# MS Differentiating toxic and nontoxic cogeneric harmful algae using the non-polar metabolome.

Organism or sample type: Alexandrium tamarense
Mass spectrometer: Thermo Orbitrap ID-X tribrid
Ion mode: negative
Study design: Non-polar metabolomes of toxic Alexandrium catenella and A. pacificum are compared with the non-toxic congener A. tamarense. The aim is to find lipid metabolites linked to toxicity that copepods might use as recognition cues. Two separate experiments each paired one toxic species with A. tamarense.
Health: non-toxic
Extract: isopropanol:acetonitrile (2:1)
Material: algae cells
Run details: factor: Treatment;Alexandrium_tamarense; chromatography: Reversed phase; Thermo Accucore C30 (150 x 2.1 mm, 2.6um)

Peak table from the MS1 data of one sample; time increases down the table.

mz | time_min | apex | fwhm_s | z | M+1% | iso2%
700.492 | 4.02 | 9.0e4 | 4 | - | - | -
401.005 | 4.02 | 7.7e4 | 4 | - | - | -
715.500 | 4.02 | 7.6e4 | 4 | - | - | -
481.013 | 4.02 | 7.0e4 | 50 | - | - | -
1053.506 | 4.02 | 7.0e4 | 4 | 1 | 51 | -
649.449 | 4.03 | 1.9e5 | 4 | 1 | 43 | -
949.570 | 4.03 | 1.4e5 | 3 | 1 | 77 | -
850.569 | 4.03 | 1.2e5 | 4 | - | - | -
156.981 | 4.03 | 8.0e4 | 11 | - | - | -
194.989 | 4.03 | 7.4e4 | 14 | - | - | -
537.426 | 4.04 | 3.4e5 | 7 | 1 | 40 | -
1621.187 | 4.04 | 1.2e5 | 6 | - | - | -
761.498 | 4.04 | 1.2e5 | 6 | - | - | -
173.436 | 4.04 | 1.1e5 | 8 | - | - | -
1173.762 | 4.04 | 8.5e4 | 5 | - | - | -
668.493 | 4.04 | 7.1e4 | 6 | - | - | -
798.574 | 4.05 | 3.6e5 | 4 | 1 | 44 | -
1025.254 | 4.05 | 2.7e5 | 4 | 1 | 88 | 77
839.514 | 4.05 | 2.5e5 | 4 | 1 | 47 | -
970.527 | 4.05 | 1.3e5 | 10 | - | - | -
917.544 | 4.05 | 1.2e5 | 9 | - | - | -
1548.119 | 4.05 | 1.0e5 | 3 | 1 | 95 | 60
351.008 | 4.05 | 7.0e4 | 6 | - | - | -
1644.188 | 4.05 | 3.2e5 | 4 | 1 | 110 | 62
1712.187 | 4.05 | 1.9e5 | 4 | 1 | 119 | 55
368.999 | 4.05 | 9.3e4 | 22 | - | - | -
1666.169 | 4.05 | 7.4e4 | 4 | 1 | 109 | -
1221.783 | 4.06 | 1.9e5 | 4 | 1 | 79 | 54
1479.091 | 4.06 | 1.7e5 | 3 | 1 | 80 | 47
724.480 | 4.06 | 1.3e5 | 6 | - | - | -
1174.765 | 4.06 | 7.9e4 | 2 | 1 | 87 | -
934.542 | 4.06 | 7.1e4 | 8 | - | - | -
1622.191 | 4.07 | 1.3e5 | 6 | 1 | 101 | -
561.419 | 4.07 | 1.2e5 | 3 | - | - | -
549.526 | 4.08 | 1.6e5 | 6 | 1 | 39 | -
1003.583 | 4.08 | 1.4e5 | 6 | 1 | 55 | -
1617.116 | 4.08 | 1.2e5 | 3 | 1 | 49 | -
957.509 | 4.08 | 1.0e5 | 4 | - | - | -
957.565 | 4.09 | 9.0e4 | 8 | 1 | 61 | -
987.525 | 4.10 | 1.0e5 | 3 | - | - | -
796.595 | 4.10 | 8.0e4 | 6 | - | - | -
527.412 | 4.10 | 7.8e4 | 5 | - | - | -
517.011 | 4.10 | 7.1e4 | 11 | - | - | -
969.524 | 4.11 | 1.8e5 | 9 | - | - | -
912.582 | 4.11 | 1.7e5 | 10 | - | - | -
873.537 | 4.11 | 1.6e5 | 4 | 1 | 53 | -
495.454 | 4.11 | 1.5e5 | 5 | 1 | 38 | -
1048.504 | 4.11 | 7.7e4 | 3 | - | - | -
701.499 | 4.11 | 7.2e4 | 6 | - | - | -
1030.522 | 4.11 | 7.2e4 | 4 | 1 | 85 | -
861.502 | 4.12 | 2.8e5 | 4 | 1 | 44 | 21
775.496 | 4.12 | 2.6e5 | 4 | 1 | 70 | -
159.975 | 4.12 | 1.8e5 | 12 | - | - | -
731.489 | 4.12 | 1.7e5 | 4 | - | - | -
750.496 | 4.12 | 1.7e5 | 4 | 1 | 43 | -
882.559 | 4.12 | 1.2e5 | 4 | - | - | -
451.002 | 4.12 | 9.4e4 | 20 | - | - | -
1059.556 | 4.12 | 8.9e4 | 3 | 1 | 104 | -
1015.530 | 4.12 | 7.9e4 | 4 | 1 | 73 | -
782.245 | 4.12 | 7.5e4 | 4 | - | - | -
845.466 | 4.12 | 7.3e4 | 4 | 1 | 75 | -
449.023 | 4.12 | 7.1e4 | 22 | - | - | -
774.500 | 4.12 | 7.0e4 | 4 | - | - | -
170.987 | 4.12 | 7.0e4 | 16 | - | - | -
1009.591 | 4.13 | 2.9e5 | 4 | 1 | 88 | 23
991.581 | 4.13 | 1.5e5 | 5 | 1 | 81 | -
915.513 | 4.13 | 1.1e5 | 4 | 1 | 69 | -
719.466 | 4.13 | 8.8e4 | 9 | - | - | -
1042.548 | 4.13 | 8.8e4 | 9 | - | - | -
767.531 | 4.14 | 2.7e5 | 4 | 1 | 47 | -
732.495 | 4.14 | 1.3e5 | 4 | - | - | -
632.489 | 4.14 | 1.3e5 | 4 | 1 | 51 | -
935.554 | 4.14 | 1.1e5 | 5 | - | - | -
947.554 | 4.14 | 1.1e5 | 6 | 1 | 59 | -
1460.049 | 4.14 | 9.2e4 | 2 | 1 | 101 | -
269.002 | 4.14 | 7.4e4 | 18 | - | - | -
733.502 | 4.15 | 3.4e5 | 4 | 1 | 43 | -
1034.525 | 4.15 | 3.1e5 | 3 | 1 | 77 | 26
759.518 | 4.15 | 2.4e5 | 7 | - | - | -
892.540 | 4.15 | 2.2e5 | 3 | 1 | 75 | -
1059.592 | 4.15 | 2.0e5 | 4 | 1 | 72 | -
814.525 | 4.15 | 1.6e5 | 4 | - | - | -
938.530 | 4.15 | 1.4e5 | 3 | 1 | 55 | -
433.012 | 4.15 | 8.5e4 | 13 | - | - | -
1571.055 | 4.15 | 8.2e4 | 3 | 1 | 108 | -
212.911 | 4.15 | 7.9e4 | 19 | - | - | -
579.027 | 4.15 | 7.2e4 | 38 | - | - | -
812.509 | 4.16 | 2.1e5 | 5 | 1 | 59 | 29
1600.078 | 4.16 | 1.3e5 | 3 | 1 | 102 | 58
776.532 | 4.17 | 1.7e5 | 4 | 1 | 41 | -
636.476 | 4.17 | 1.4e5 | 6 | 1 | 48 | 42
958.512 | 4.17 | 9.9e4 | 8 | 1 | 66 | -
858.610 | 4.18 | 2.8e5 | 5 | 1 | 52 | 18
936.515 | 4.18 | 2.3e5 | 5 | 1 | 71 | -
760.483 | 4.18 | 1.5e5 | 6 | 1 | 50 | -
760.522 | 4.18 | 1.2e5 | 7 | - | - | -
333.018 | 4.18 | 7.6e4 | 32 | - | - | -
600.499 | 4.18 | 7.2e4 | 6 | - | - | -
714.493 | 4.18 | 3.4e5 | 6 | 1 | 46 | -
762.508 | 4.18 | 2.0e5 | 4 | 1 | 56 | -
856.511 | 4.19 | 8.1e4 | 5 | - | - | -
244.986 | 4.19 | 7.2e4 | 26 | - | - | -
276.992 | 4.20 | 1.1e5 | 20 | - | - | -
583.414 | 4.20 | 1.1e5 | 4 | - | - | -
861.560 | 4.20 | 8.9e4 | 7 | 1 | 49 | -
351.008 | 4.20 | 7.9e4 | 6 | - | - | -
836.544 | 4.20 | 7.5e4 | 4 | - | - | -
401.005 | 4.20 | 7.1e4 | 12 | - | - | -
838.569 | 4.21 | 4.2e5 | 4 | 1 | 44 | 19
800.545 | 4.21 | 2.8e5 | 3 | 1 | 44 | 27
870.610 | 4.21 | 2.6e5 | 4 | 1 | 47 | -
849.585 | 4.21 | 1.4e5 | 4 | 1 | 44 | -
537.426 | 4.21 | 8.6e4 | 2 | - | - | -
353.004 | 4.21 | 8.4e4 | 34 | - | - | -
194.989 | 4.21 | 8.0e4 | 11 | - | - | -
230.986 | 4.21 | 7.2e4 | 20 | - | - | -
724.573 | 4.22 | 3.0e5 | 4 | 1 | 68 | -
821.542 | 4.22 | 2.2e5 | 5 | - | - | -
792.561 | 4.22 | 1.9e5 | 3 | 1 | 44 | -
946.549 | 4.22 | 1.3e5 | 4 | - | - | -
906.556 | 4.22 | 1.0e5 | 6 | 1 | 66 | -
838.550 | 4.22 | 9.1e4 | 4 | - | - | -
714.544 | 4.22 | 8.8e4 | 4 | - | - | -
601.029 | 4.22 | 8.2e4 | 8 | - | - | -
218.989 | 4.22 | 8.2e4 | 20 | - | - | -
870.592 | 4.22 | 7.1e4 | 4 | - | - | -
701.480 | 4.23 | 1.9e5 | 5 | 1 | 40 | -
690.531 | 4.23 | 1.5e5 | 5 | 1 | 43 | -
813.490 | 4.23 | 1.4e5 | 4 | 1 | 38 | -
764.568 | 4.23 | 1.3e5 | 4 | 1 | 54 | -
839.554 | 4.23 | 8.5e4 | 4 | - | - | -
610.460 | 4.23 | 8.3e4 | 4 | - | - | -
351.008 | 4.23 | 7.1e4 | 9 | - | - | -
688.477 | 4.24 | 2.8e5 | 4 | 1 | 34 | -
830.615 | 4.24 | 1.3e5 | 4 | 1 | 66 | -
734.467 | 4.24 | 1.2e5 | 3 | 1 | 38 | -
908.611 | 4.24 | 1.2e5 | 4 | 1 | 56 | -
963.586 | 4.24 | 1.2e5 | 5 | 1 | 54 | -
917.544 | 4.25 | 3.0e5 | 5 | 1 | 72 | 20
248.961 | 4.25 | 1.3e5 | 5 | - | - | -
401.005 | 4.25 | 8.0e4 | 7 | - | - | -
846.609 | 4.25 | 7.6e4 | 2 | - | - | -
873.561 | 4.25 | 7.4e4 | 4 | - | - | -
821.467 | 4.26 | 2.7e5 | 6 | 1 | 69 | 18
832.616 | 4.26 | 2.1e5 | 5 | 1 | 58 | -
933.517 | 4.26 | 1.7e5 | 5 | - | - | -
1231.715 | 4.26 | 9.0e4 | 4 | 1 | 64 | -
623.536 | 4.26 | 7.5e4 | 4 | - | - | -
299.099 | 4.27 | 3.8e5 | 19 | - | - | -
383.353 | 4.27 | 2.3e5 | 12 | 1 | 24 | -
549.526 | 4.27 | 7.4e4 | 13 | - | - | -
789.511 | 4.28 | 3.5e5 | 3 | 1 | 58 | 19
697.460 | 4.28 | 2.7e5 | 3 | 1 | 57 | 38
819.484 | 4.28 | 2.4e5 | 6 | 1 | 52 | -
1029.596 | 4.28 | 2.2e5 | 4 | 1 | 55 | 21
969.524 | 4.28 | 1.6e5 | 5 | 1 | 73 | -
675.465 | 4.28 | 1.4e5 | 4 | - | - | -
1550.087 | 4.28 | 1.4e5 | 4 | 1 | 119 | 64
967.508 | 4.28 | 1.4e5 | 4 | - | - | -
855.501 | 4.28 | 9.1e4 | 4 | - | - | -
1028.569 | 4.28 | 8.7e4 | 5 | - | - | -
563.540 | 4.28 | 8.0e4 | 2 | - | - | -
326.988 | 4.28 | 7.9e4 | 20 | - | - | -
236.996 | 4.28 | 7.8e4 | 23 | - | - | -
629.024 | 4.28 | 7.0e4 | 40 | - | - | -
911.520 | 4.29 | 3.9e5 | 5 | 1 | 53 | 18
630.477 | 4.29 | 2.5e5 | 4 | 1 | 36 | -
759.526 | 4.29 | 2.3e5 | 4 | 1 | 49 | -
589.450 | 4.29 | 1.9e5 | 4 | 1 | 43 | -
814.532 | 4.29 | 1.3e5 | 5 | - | - | -
1057.576 | 4.29 | 1.2e5 | 4 | 1 | 60 | -
806.541 | 4.29 | 9.9e4 | 3 | 1 | 70 | -
844.535 | 4.29 | 8.5e4 | 4 | - | - | -
1041.545 | 4.30 | 2.6e5 | 8 | 1 | 74 | -
345.104 | 4.30 | 2.0e5 | 16 | - | - | -
922.551 | 4.30 | 1.1e5 | 4 | 1 | 84 | -
934.521 | 4.30 | 1.0e5 | 4 | - | - | -
649.552 | 4.30 | 2.3e5 | 6 | 1 | 61 | -
1287.733 | 4.30 | 2.2e5 | 4 | 1 | 48 | 29
487.020 | 4.30 | 1.5e5 | 23 | - | - | -
1121.334 | 4.30 | 1.4e5 | 3 | - | - | -
656.493 | 4.30 | 1.0e5 | 4 | 1 | 43 | -
473.005 | 4.30 | 1.0e5 | 21 | - | - | -
365.004 | 4.30 | 8.4e4 | 20 | - | - | -
1065.635 | 4.30 | 8.2e4 | 4 | 1 | 62 | -
627.028 | 4.30 | 7.1e4 | 8 | - | - | -
1423.053 | 4.31 | 2.1e5 | 3 | 1 | 98 | 44
875.530 | 4.31 | 8.1e4 | 7 | 1 | 60 | -
866.600 | 4.31 | 7.7e4 | 4 | 1 | 64 | -
1057.533 | 4.31 | 7.7e4 | 4 | 1 | 84 | -
170.833 | 4.32 | 1.0e5 | 10 | - | - | -
1342.025 | 4.33 | 1.3e5 | 3 | 1 | 83 | -
872.626 | 4.34 | 2.1e5 | 5 | 1 | 72 | -
806.484 | 4.34 | 2.0e5 | 6 | 1 | 43 | -
782.496 | 4.34 | 9.6e4 | 4 | - | - | -
760.482 | 4.34 | 9.5e4 | 3 | - | - | -
383.014 | 4.34 | 8.2e4 | 8 | - | - | -
636.476 | 4.34 | 7.7e4 | 4 | - | - | -
319.002 | 4.34 | 7.4e4 | 9 | - | - | -
341.145 | 4.34 | 7.3e4 | 19 | - | - | -
